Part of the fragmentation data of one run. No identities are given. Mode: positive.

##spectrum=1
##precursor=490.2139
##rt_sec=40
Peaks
(86.0945 7) (102.0572 8) (127.0858 6) (129.0647 17) (130.0727 8) (133.0574 8) (141.1031 16) (150.0872 8) (169.0947 11) (171.0768 22)
(173.0561 7) (181.0956 13) (189.0863 19) (196.1330 7) (198.0503 7) (200.0697 7) (201.1230 11) (202.1137 6) (203.1019 100) (204.9723 7)
(209.0570 7) (217.0817 61) (217.1226 12) (218.0811 6) (228.1750 7) (229.1439 6) (234.8992 7) (242.1086 6) (243.1200 8) (245.0801 6)
(270.1108 8) (274.1374 14) (288.1111 11) (308.1496 8) (382.1468 8) (393.2118 7)

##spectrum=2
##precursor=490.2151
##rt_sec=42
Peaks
(97.8641 5) (102.0532 6) (110.0697 7) (129.0665 14) (147.0777 6) (151.0874 5) (155.0916 6) (156.0755 14) (157.0603 6) (168.0776 6)
(171.0775 10) (182.0547 6) (183.1158 7) (187.0698 9) (189.0883 27) (191.1045 6) (199.0738 9) (203.1031 100) (205.1063 14) (217.0802 22)
(227.0676 7) (228.0926 6) (242.1222 7) (245.0744 11) (262.0995 8) (286.1670 6) (288.1214 8) (304.0875 6) (309.0928 5) (312.1251 10)
(315.1440 6) (326.1861 6) (347.1274 6) (367.1569 5) (385.1741 6) (401.1476 6)

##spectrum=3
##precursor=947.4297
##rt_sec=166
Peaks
(189.0840 9) (205.1172 9) (244.1343 15) (245.1293 10) (273.1456 10) (274.0992 14) (285.1516 10) (286.1865 11) (331.1607 12) (332.1495 21)
(391.2298 8) (417.2187 13) (459.2420 10) (460.1584 9) (502.2161 10) (504.2756 9) (506.2336 9) (528.2731 9) (553.2562 23) (558.2640 11)
(559.3171 15) (571.2590 11) (576.2635 10) (603.2981 15) (604.2928 12) (630.2676 11) (666.7324 10) (667.2869 9) (695.2914 9) (696.2953 10)
(713.3051 24) (731.3197 43) (732.3203 19) (733.3250 19) (792.3621 9) (947.4321 100)

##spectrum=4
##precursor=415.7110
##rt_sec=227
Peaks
(86.1007 19) (116.0701 24) (120.0761 20) (126.0514 20) (130.0501 22) (130.0668 19) (132.1030 26) (155.0777 22) (156.0834 21) (157.1357 16)
(183.1487 19) (184.1084 23) (201.1219 53) (203.1210 18) (212.1055 88) (213.0958 23) (217.1386 23) (225.1494 19) (229.1546 100) (230.1110 25)
(230.1592 25) (231.1184 20) (235.1066 16) (239.1350 26) (240.1259 17) (243.1336 49) (245.1170 20) (269.1461 23) (272.1332 16) (272.1796 24)
(276.1540 17) (309.1455 39) (323.1878 17) (327.1588 22) (376.2129 17) (390.6854 21)

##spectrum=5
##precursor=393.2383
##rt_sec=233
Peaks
(87.0923 27) (101.0678 26) (102.0555 28) (115.0893 29) (120.0825 59) (136.0762 45) (141.1050 45) (149.0253 57) (163.1025 33) (174.1308 31)
(183.1512 44) (185.1649 53) (197.0585 30) (199.1243 28) (213.0909 45) (217.1327 28) (229.1552 100) (230.1617 27) (234.1382 30) (238.0674 31)
(239.1419 43) (240.1463 28) (255.0763 28) (265.1606 30) (271.1390 32) (292.2078 27) (296.1679 35) (300.0655 30) (316.1643 47) (319.1797 28)
(328.2067 28) (341.2044 52) (349.6545 32) (354.1289 30) (366.2106 27) (375.1606 38)

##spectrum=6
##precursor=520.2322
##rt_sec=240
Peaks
(120.0790 32) (136.0806 16) (147.0752 21) (159.0905 16) (216.1435 14) (229.1567 37) (233.1416 24) (243.1340 22) (244.1193 16) (261.1605 14)
(272.1286 15) (312.1619 14) (390.1705 14) (391.6801 31) (392.1834 33) (394.1887 21) (394.6937 37) (425.1875 15) (425.3638 16) (430.1939 21)
(430.6846 20) (438.6988 35) (439.1930 14) (440.2058 17) (463.2077 41) (463.7047 26) (465.2067 15) (475.7267 45) (476.2310 53) (476.7306 15)
(511.7159 100) (512.2167 53) (512.3809 16) (512.7128 38) (513.2155 24) (520.2299 99)

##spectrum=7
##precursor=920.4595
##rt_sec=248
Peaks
(114.0888 14) (171.1064 16) (179.2092 14) (213.1252 14) (227.1019 15) (231.1214 15) (247.1288 22) (284.1158 13) (309.1171 14) (310.1754 23)
(315.1438 13) (331.1738 13) (333.1919 22) (343.1987 16) (344.1828 100) (345.1848 30) (365.0912 13) (388.2960 15) (394.1979 22) (415.1228 14)
(457.2428 14) (458.2253 14) (524.2473 19) (588.3046 69) (589.3011 44) (590.3127 19) (659.3473 15) (669.3387 14) (758.3950 19) (765.5168 14)
(782.5067 13) (800.4387 32) (833.4240 17) (874.4747 14) (903.4455 15) (920.4627 14)

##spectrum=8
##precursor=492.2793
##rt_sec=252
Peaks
(120.0848 15) (126.0550 14) (130.0841 12) (140.0697 29) (169.1334 21) (175.0845 11) (183.1484 14) (185.0942 28) (195.1132 16) (197.1282 33)
(198.1334 14) (202.1148 16) (212.1025 20) (217.1296 14) (226.1172 18) (230.1126 17) (236.9819 11) (242.1510 16) (263.1385 56) (264.1370 35)
(296.1977 34) (309.1565 15) (360.1908 100) (361.1938 35) (362.1920 11) (373.6940 21) (381.2234 11) (382.2093 13) (395.2655 22) (397.2426 16)
(409.2000 12) (414.6890 19) (425.2143 36) (426.2138 15) (447.7239 12) (479.3017 13)

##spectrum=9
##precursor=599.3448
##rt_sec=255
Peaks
(116.0689 13) (127.0097 5) (137.0935 5) (183.1384 8) (196.1190 7) (197.1263 10) (201.1103 5) (211.1405 6) (212.1080 5) (213.0883 9)
(215.1408 12) (217.1309 33) (229.1466 10) (230.1133 7) (245.1270 9) (257.1248 5) (263.1382 45) (264.1388 11) (265.1475 5) (296.2007 19)
(340.1312 22) (341.1342 7) (360.1901 100) (361.1940 26) (362.1948 5) (365.2211 7) (367.2705 6) (395.2686 8) (408.2183 6) (444.2461 7)
(459.2018 10) (459.2549 11) (487.1977 5) (496.3249 6) (497.3314 8) (525.2979 6)

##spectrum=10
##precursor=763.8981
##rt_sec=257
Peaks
(81.0812 7) (137.0724 7) (147.0725 9) (159.0851 7) (194.0115 9) (209.1254 7) (213.1213 11) (230.1130 28) (244.1285 100) (245.1289 34)
(246.1308 7) (341.1835 9) (357.2136 7) (358.2027 7) (360.0977 7) (360.1928 15) (365.2181 9) (490.1850 8) (503.0318 7) (507.2560 9)
(510.2088 7) (512.2828 12) (534.2343 9) (552.2202 7) (557.2488 7) (558.7703 8) (582.8344 7) (609.3489 7) (636.3350 7) (637.2932 7)
(638.2319 8) (656.3209 29) (660.3317 8) (715.8350 7) (724.3810 7) (762.3776 7)

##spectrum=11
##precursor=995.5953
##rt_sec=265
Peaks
(116.0722 10) (137.0378 11) (218.1238 12) (278.1563 11) (337.2065 11) (360.1924 16) (365.2016 12) (393.2516 12) (397.4335 15) (440.2477 20)
(455.2628 16) (464.2239 11) (511.2477 10) (553.3385 14) (555.3324 10) (583.3322 32) (698.3864 100) (699.3891 43) (724.4790 11) (725.8280 12)
(741.5185 15) (741.8920 11) (752.4717 15) (752.5864 10) (753.4621 11) (754.4540 12) (821.3535 10) (858.3721 10) (876.2044 10) (880.5257 20)
(881.5430 20) (896.5162 10) (946.3680 10) (958.7739 11) (959.3958 12) (995.5923 46)

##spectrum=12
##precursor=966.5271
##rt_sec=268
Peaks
(114.9887 8) (132.9840 9) (205.0947 9) (230.1220 8) (246.1110 12) (249.1266 10) (263.1450 8) (304.2050 9) (336.1302 9) (337.1514 8)
(360.1902 100) (360.2346 17) (361.1914 27) (362.2061 13) (363.2132 9) (396.2371 8) (424.1794 10) (459.2643 12) (460.2529 10) (481.3047 9)
(501.4019 8) (508.2773 11) (583.1375 10) (594.7447 9) (600.2843 9) (607.3529 15) (690.9935 9) (730.3760 9) (739.3755 8) (745.4855 8)
(748.3704 9) (781.3022 9) (902.2444 11) (926.3782 9) (949.5191 8) (963.3519 9)

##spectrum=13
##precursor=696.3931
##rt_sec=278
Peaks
(84.0473 9) (121.8721 11) (147.0729 9) (155.1164 10) (173.1330 15) (200.1392 18) (208.1067 9) (228.1335 27) (245.1112 100) (246.1136 18)
(262.1222 10) (295.1823 10) (314.1779 11) (340.2617 10) (342.1920 15) (354.7057 11) (355.1581 10) (415.7229 10) (434.7012 10) (459.2136 9)
(467.7602 11) (473.2989 9) (473.7728 12) (490.3228 12) (491.3842 9) (516.8087 9) (541.2982 9) (564.3825 10) (571.7596 10) (583.3240 36)
(584.3306 21) (614.2811 9) (654.7263 9) (685.3832 9) (685.8465 9) (694.3168 9)

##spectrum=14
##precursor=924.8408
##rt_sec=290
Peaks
(326.2041 9) (342.1749 8) (344.1967 10) (345.1932 7) (379.0718 7) (389.2135 8) (395.0040 7) (404.1794 9) (487.2550 7) (583.3197 12)
(642.8019 9) (666.0261 9) (666.3956 7) (669.1799 11) (692.9606 10) (695.0450 9) (698.3770 8) (700.7798 8) (719.5436 9) (721.3577 9)
(733.8517 7) (739.3171 8) (752.8266 8) (756.2614 8) (794.4081 7) (805.0670 7) (815.3825 8) (817.4273 9) (834.0159 7) (834.9750 7)
(835.9345 8) (910.1209 7) (922.0161 100) (922.1308 16) (923.0115 24) (923.2117 7)

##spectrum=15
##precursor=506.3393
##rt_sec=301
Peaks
(100.0055 15) (100.9900 16) (131.0017 14) (131.0313 15) (141.1736 14) (149.0151 16) (172.0934 20) (173.0152 13) (177.0575 18) (208.1008 12)
(220.9780 13) (228.9355 12) (246.8384 15) (249.9872 19) (252.9599 15) (265.0363 17) (279.9794 14) (282.0322 13) (292.1128 20) (294.1651 16)
(313.2200 12) (324.9449 18) (325.1492 13) (326.0998 15) (343.4076 13) (349.9776 12) (354.1705 17) (355.9945 17) (369.1248 14) (373.2152 13)
(376.9613 14) (394.9326 12) (396.4868 13) (415.2746 12) (415.3052 18) (506.3355 100)

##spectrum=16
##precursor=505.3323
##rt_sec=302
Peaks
(117.9989 8) (123.0024 8) (125.0191 11) (130.9969 6) (138.9056 6) (146.1362 8) (157.0981 10) (166.9760 6) (179.1185 7) (200.9957 6)
(205.0233 8) (209.1097 9) (222.9360 9) (228.9352 6) (249.1138 6) (275.1073 8) (285.1887 8) (288.9712 8) (299.2049 7) (300.1409 9)
(302.0035 10) (312.1227 9) (313.9693 11) (319.0564 8) (325.7153 7) (326.9722 6) (337.2241 7) (356.9810 8) (375.2104 7) (378.0344 7)
(398.7297 8) (434.7292 7) (450.9261 7) (466.3842 8) (491.2993 9) (505.3342 100)

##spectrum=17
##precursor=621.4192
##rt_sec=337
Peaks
(84.0856 6) (89.0626 8) (103.9846 6) (167.0202 5) (202.1082 5) (205.8559 6) (206.8726 5) (259.1312 7) (267.0567 5) (288.0097 5)
(292.2116 6) (299.9248 7) (303.2148 7) (319.8589 8) (353.2248 9) (362.9601 9) (366.2549 7) (375.0382 7) (393.9851 5) (400.9489 5)
(402.8100 5) (418.9516 5) (428.4077 7) (437.4994 6) (438.0152 7) (453.9931 8) (455.9790 5) (459.1371 10) (540.0061 8) (540.0457 5)
(553.3764 7) (563.2404 6) (615.2868 5) (615.8688 6) (618.9610 5) (621.4183 100)

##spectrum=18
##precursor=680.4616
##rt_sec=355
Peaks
(131.0059 30) (183.1126 35) (185.1330 37) (194.9316 39) (226.1403 23) (299.1634 35) (304.1664 31) (343.0206 23) (345.1293 26) (349.1257 24)
(350.9854 24) (362.0315 24) (374.2750 25) (386.4055 31) (417.1130 23) (420.2451 30) (434.8573 32) (442.5017 29) (454.9790 32) (460.0901 28)
(512.1817 34) (518.8618 30) (525.9590 30) (541.1855 32) (556.9576 27) (557.0374 23) (560.6613 24) (562.1396 26) (562.3141 25) (591.8433 27)
(602.7357 23) (620.8891 30) (652.2697 24) (678.3576 31) (678.5595 26) (680.4621 100)

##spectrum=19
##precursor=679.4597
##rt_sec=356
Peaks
(105.0453 7) (133.0872 7) (144.9373 6) (153.0607 7) (175.0633 6) (234.1412 6) (237.0797 7) (265.9626 6) (291.2096 6) (295.0931 7)
(306.1498 7) (312.2179 7) (318.0229 6) (331.9629 6) (353.9643 6) (362.9406 7) (366.9052 6) (376.2474 6) (385.1841 6) (387.1412 5)
(389.0759 8) (394.0244 6) (417.0651 5) (427.3503 6) (447.2532 6) (472.1812 6) (481.2700 7) (483.8902 7) (489.0069 6) (490.1813 6)
(504.9114 7) (546.2252 7) (629.0405 5) (632.0211 6) (662.1371 6) (679.4596 100)

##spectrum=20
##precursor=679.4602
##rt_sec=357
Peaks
(170.9739 6) (172.1508 12) (175.0345 8) (239.0950 7) (252.0344 8) (269.9195 7) (271.1260 7) (293.2180 6) (294.0219 9) (315.8394 6)
(344.0157 8) (348.9445 6) (349.2528 9) (356.2533 7) (384.3147 6) (395.8220 8) (397.0173 7) (412.8215 8) (455.0691 10) (463.1535 6)
(469.9723 7) (471.7106 6) (484.0522 7) (490.9448 6) (513.9390 7) (515.9916 9) (530.9688 9) (540.0220 6) (548.9839 8) (555.4868 8)
(555.8476 6) (585.0212 7) (608.8727 8) (631.3114 8) (672.3870 6) (679.4588 100)

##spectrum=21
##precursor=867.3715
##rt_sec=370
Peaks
(453.1675 100) (454.1696 27) (455.1703 13)

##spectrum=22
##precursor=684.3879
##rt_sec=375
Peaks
(147.0630 12) (157.0384 10) (158.9098 9) (195.1792 12) (254.1530 10) (269.9682 8) (270.1841 100) (271.1904 14) (272.0955 9) (272.1958 61)
(273.2017 19) (278.0565 8) (353.1492 8) (353.9417 7) (360.0263 11) (388.9580 7) (391.0976 10) (395.9244 9) (413.2786 9) (415.0334 8)
(433.8967 7) (437.1887 15) (438.1889 8) (439.1882 8) (442.9373 11) (467.5572 14) (479.0133 12) (504.9244 7) (533.1926 11) (542.1393 10)
(546.2480 10) (555.9220 8) (562.9230 7) (573.0617 8) (647.3246 8) (681.4167 8)

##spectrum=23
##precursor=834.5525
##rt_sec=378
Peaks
(59.9213 5) (120.1117 7) (253.7129 6) (272.2021 5) (273.1953 4) (292.1661 36) (292.2130 5) (293.0955 7) (293.1691 11) (294.1816 100)
(295.1855 14) (386.0938 5) (533.2524 4) (543.0798 4) (565.3726 7) (566.4050 5) (636.8578 4)

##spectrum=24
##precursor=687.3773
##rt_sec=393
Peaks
(317.1436 11) (323.1577 6) (335.1530 17) (353.1652 16) (409.1885 100) (410.1904 35) (411.1998 5) (412.1954 4)

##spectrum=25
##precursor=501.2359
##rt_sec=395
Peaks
(164.9862 13) (207.0552 11) (211.1082 14) (212.1058 11) (217.1265 13) (219.8445 13) (247.0225 9) (279.1317 8) (301.1684 9) (301.1926 10)
(314.0119 14) (317.1401 25) (318.1468 11) (319.0553 11) (323.1483 10) (325.3282 12) (334.6630 9) (335.0950 10) (335.1540 100) (336.1546 29)
(337.1564 11) (343.7759 9) (353.1660 58) (354.1660 29) (365.1556 11) (371.2244 14) (390.4141 12) (400.0292 13) (409.1921 62) (410.1933 14)
(411.7838 9) (412.1873 12) (412.3326 8) (420.1765 10) (478.2350 10) (498.3263 10)

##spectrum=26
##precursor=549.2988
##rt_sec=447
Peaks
(121.0678 9) (133.0872 4) (134.0729 4) (149.0198 12) (215.0992 6) (233.1144 17) (233.1475 4) (235.0851 5) (247.2069 8) (261.9898 4)
(352.1414 4) (360.2075 5) (379.1698 100) (380.1723 24) (449.1764 5) (549.3053 5)

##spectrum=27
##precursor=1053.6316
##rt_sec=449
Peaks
(215.0197 12) (237.0491 9) (252.2521 12) (277.9407 8) (301.1478 13) (379.1672 21) (380.1798 10) (394.2257 9) (397.8693 9) (409.0856 11)
(418.1905 7) (484.1483 11) (507.1116 9) (523.2100 10) (527.3128 10) (528.3152 9) (534.9568 8) (549.2067 12) (549.2957 100) (550.3060 17)
(550.3914 7) (551.0252 9) (551.2939 9) (552.3092 8) (561.2974 10) (562.2964 14) (562.3388 9) (602.2245 13) (689.3226 8) (733.1296 10)
(755.0802 8) (799.1940 10) (891.8195 9) (933.6049 7) (1017.1652 10) (1030.5613 10)

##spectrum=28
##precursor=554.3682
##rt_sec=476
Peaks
(117.0934 19) (169.0436 20) (175.1328 35) (177.1159 23) (179.1154 22) (225.1127 21) (233.1698 31) (237.1584 20) (264.2655 20) (271.0988 24)
(291.2153 20) (314.1942 18) (325.1587 21) (326.1918 20) (328.0579 20) (334.9529 18) (357.1888 45) (371.2308 18) (376.2345 18) (380.2050 17)
(387.2455 21) (389.2574 30) (408.2804 23) (421.2720 21) (431.1626 18) (442.2543 23) (449.2297 17) (492.2856 18) (495.2718 17) (510.4008 18)
(529.3571 30) (533.9254 18) (546.7112 22) (551.3552 20) (552.2424 18) (554.3696 100)

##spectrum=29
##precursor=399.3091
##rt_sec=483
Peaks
(136.9331 8) (139.0769 8) (140.0633 10) (157.0261 13) (185.8671 13) (186.1355 15) (204.9838 12) (279.0355 9) (285.1119 42) (286.1736 10)
(297.0052 10) (311.2984 16) (322.2235 10) (327.0661 8) (343.1387 11) (353.3812 12) (356.1483 12) (376.0393 8) (397.1718 9) (397.2303 10)
(397.6671 6) (399.3083 100)

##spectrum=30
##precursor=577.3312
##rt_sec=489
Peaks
(104.9930 26) (107.0824 9) (110.1486 11) (117.0895 10) (147.0077 9) (147.9178 9) (149.0369 12) (151.0238 10) (164.9148 12) (176.0683 14)
(176.9914 9) (216.1114 11) (232.8048 18) (233.1148 19) (253.8967 10) (255.2383 10) (261.1487 12) (276.1705 12) (283.2551 11) (301.1410 9)
(346.1243 13) (361.2193 12) (379.1691 100) (380.1745 41) (381.1766 10) (385.2739 13) (389.2368 11) (393.1963 10) (404.2111 12) (407.2061 51)
(407.3127 14) (408.2003 18) (409.2023 19) (410.9248 9) (520.2722 9) (577.3392 23)

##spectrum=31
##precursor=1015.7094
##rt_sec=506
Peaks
(65.8825 6) (272.8045 7) (279.9627 8) (322.1093 9) (350.8856 6) (351.3326 5) (353.2636 19) (353.7999 6) (354.2791 12) (354.8401 7)
(355.3084 6) (414.7989 7) (435.1568 6) (486.9431 8) (495.3091 7) (502.1013 7) (514.6061 6) (519.2614 6) (549.3333 5) (557.7567 6)
(671.5882 6) (681.1631 7) (682.3413 6) (683.3439 6) (685.3127 9) (685.4312 100) (686.4354 41) (686.8145 5) (687.4416 25) (688.4406 8)
(690.7117 6) (704.2885 6) (726.4973 6) (727.4674 6) (734.3574 6) (922.0334 6)

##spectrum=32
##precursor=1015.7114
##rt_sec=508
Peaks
(200.1798 9) (218.9262 9) (263.1919 13) (316.7732 15) (329.1587 10) (351.1281 12) (352.7990 9) (353.2584 18) (354.9080 14) (355.0803 11)
(356.7717 9) (356.8468 14) (357.1468 16) (357.8201 10) (368.7625 13) (446.1615 9) (465.3557 11) (516.0690 13) (516.3671 10) (518.2570 10)
(519.2693 14) (531.1344 13) (569.5089 9) (653.1506 11) (656.3399 9) (678.1684 12) (685.4347 100) (686.4423 88) (686.5966 10) (688.6243 11)
(697.4844 10) (699.5230 9) (750.4568 10) (832.0082 12) (872.6310 12) (911.3392 10)

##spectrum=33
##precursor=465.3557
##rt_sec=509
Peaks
(102.0899 13) (132.1032 5) (150.9386 7) (159.9821 7) (185.8648 5) (187.0565 8) (190.0181 8) (203.7764 6) (204.9216 11) (223.0667 11)
(224.9470 8) (238.9634 9) (239.1478 8) (263.1340 15) (278.1800 7) (290.2544 5) (305.2191 4) (311.2963 6) (337.2326 7) (347.2576 7)
(351.1694 4) (351.2774 7) (352.1983 10) (353.2243 19) (353.2624 8) (368.3527 8) (377.2824 9) (391.1421 11) (411.2002 5) (425.2990 8)
(428.9761 5) (462.2906 8) (463.3213 7) (465.3561 100)

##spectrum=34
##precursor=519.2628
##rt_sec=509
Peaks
(121.0287 11) (177.0843 8) (190.9839 10) (211.0654 9) (229.1797 11) (242.8480 9) (247.1138 15) (247.2044 9) (249.1743 11) (251.0417 10)
(269.1042 9) (269.9100 11) (269.9429 7) (271.2313 13) (290.1833 12) (307.1113 23) (308.1120 9) (316.1970 7) (325.1211 11) (345.2245 9)
(348.1436 11) (363.1771 8) (364.1847 8) (364.2188 12) (375.1617 7) (406.2127 8) (431.2643 11) (443.2776 8) (457.3799 8) (477.4584 11)
(501.2029 9) (502.3919 7) (516.3669 9) (517.2860 10) (517.3604 15) (519.2617 100)

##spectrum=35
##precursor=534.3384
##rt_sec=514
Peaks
(107.0845 14) (171.1144 12) (175.0320 11) (207.0040 10) (218.1151 13) (222.1108 12) (223.1156 9) (234.0472 9) (251.0414 13) (259.1727 17)
(263.1305 9) (282.2828 10) (295.2404 10) (323.1738 12) (331.1850 12) (333.1632 12) (334.2054 9) (343.2348 13) (351.2174 9) (363.1689 13)
(365.1865 9) (366.1521 18) (367.1530 11) (403.2249 11) (419.2241 13) (422.2108 66) (446.2747 13) (475.3101 14) (478.2845 18) (495.2741 11)
(497.2867 13) (498.2782 10) (504.1217 11) (531.3758 12) (532.3994 9) (534.3419 100)

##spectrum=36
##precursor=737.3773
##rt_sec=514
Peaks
(82.9447 7) (84.0801 11) (130.1069 9) (175.1381 7) (184.0698 8) (217.0594 9) (229.1283 9) (242.9251 7) (258.1432 8) (313.2624 9)
(317.1412 11) (318.9919 8) (342.2190 8) (344.1575 9) (379.2810 27) (379.3358 8) (380.2810 9) (381.2191 12) (381.3356 8) (384.1435 10)
(456.3213 8) (489.2581 8) (528.3066 11) (534.3524 8) (577.5186 10) (578.5229 10) (600.3485 8) (602.3760 9) (679.4206 100) (680.4203 34)
(681.3983 15) (681.4415 15) (735.4382 25) (735.4902 15) (735.6563 14) (737.3809 12)

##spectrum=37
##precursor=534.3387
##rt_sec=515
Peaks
(160.0848 9) (178.9830 7) (206.0895 8) (249.1172 11) (251.9459 7) (262.1733 10) (274.1621 7) (275.1802 6) (279.1616 7) (282.2858 7)
(283.2887 7) (295.1306 6) (297.8450 9) (307.1084 6) (308.1193 9) (334.2013 6) (339.2255 6) (357.2256 7) (366.1561 13) (377.2660 7)
(402.0396 7) (414.2482 8) (422.2070 35) (423.2245 15) (424.2665 6) (465.3549 6) (475.5478 6) (478.2835 6) (488.2597 10) (497.2909 8)
(520.1359 8) (521.3245 6) (531.3030 6) (531.3517 9) (531.4037 10) (534.3386 100)

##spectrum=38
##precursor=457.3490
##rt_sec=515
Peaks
(121.0590 6) (125.0459 7) (135.9255 7) (151.0286 4) (165.1165 4) (173.8057 6) (203.0897 5) (211.0966 8) (222.1822 6) (226.1436 6)
(277.2086 4) (301.0960 7) (302.1421 3) (311.2982 5) (326.8108 4) (329.2550 5) (344.1409 5) (349.2823 7) (355.2145 7) (395.4224 4)
(451.1546 7) (454.3905 6) (455.8367 6) (457.3489 100)

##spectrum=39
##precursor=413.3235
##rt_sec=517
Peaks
(113.0317 6) (119.0834 9) (126.0639 7) (141.0696 9) (152.0638 7) (153.0582 6) (165.0910 8) (184.8900 5) (199.1598 6) (211.0591 7)
(238.1461 7) (242.2777 6) (268.0708 5) (287.0452 5) (301.1374 6) (303.2766 6) (320.8155 10) (327.0768 7) (330.6964 12) (337.2026 5)
(340.3090 6) (347.1975 4) (358.2559 6) (367.2213 5) (369.1330 6) (369.2164 8) (381.1954 9) (389.1778 7) (398.3770 7) (405.9634 4)
(406.0275 8) (406.2278 5) (407.3585 6) (407.7357 4) (410.4538 10) (413.3241 100)

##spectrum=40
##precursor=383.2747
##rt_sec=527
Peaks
(71.9507 13) (88.1136 11) (95.0874 9) (118.0897 12) (139.9854 7) (150.0016 8) (154.9303 13) (159.0682 23) (161.1326 13) (165.0779 9)
(172.0765 100) (173.0815 12) (185.0816 9) (186.0884 13) (197.1949 14) (200.1003 10) (214.1253 14) (215.1476 8) (228.1357 21) (256.1644 17)
(265.2558 8) (270.2260 7) (283.1477 12) (284.2007 9) (285.2120 13) (303.0026 15) (304.2253 9) (313.2474 7) (320.6832 8) (324.3267 18)
(325.3321 7) (327.1518 9) (379.9653 8) (380.2793 7) (381.3228 9) (383.2764 37)

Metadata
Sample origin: Pseudomonas aeruginosa
Acquired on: maXis
Preparation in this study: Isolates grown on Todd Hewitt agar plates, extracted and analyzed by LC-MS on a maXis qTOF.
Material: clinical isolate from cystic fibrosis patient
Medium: Todd Hewitt agar
Project: CF Strains Todd Hewitt Agar
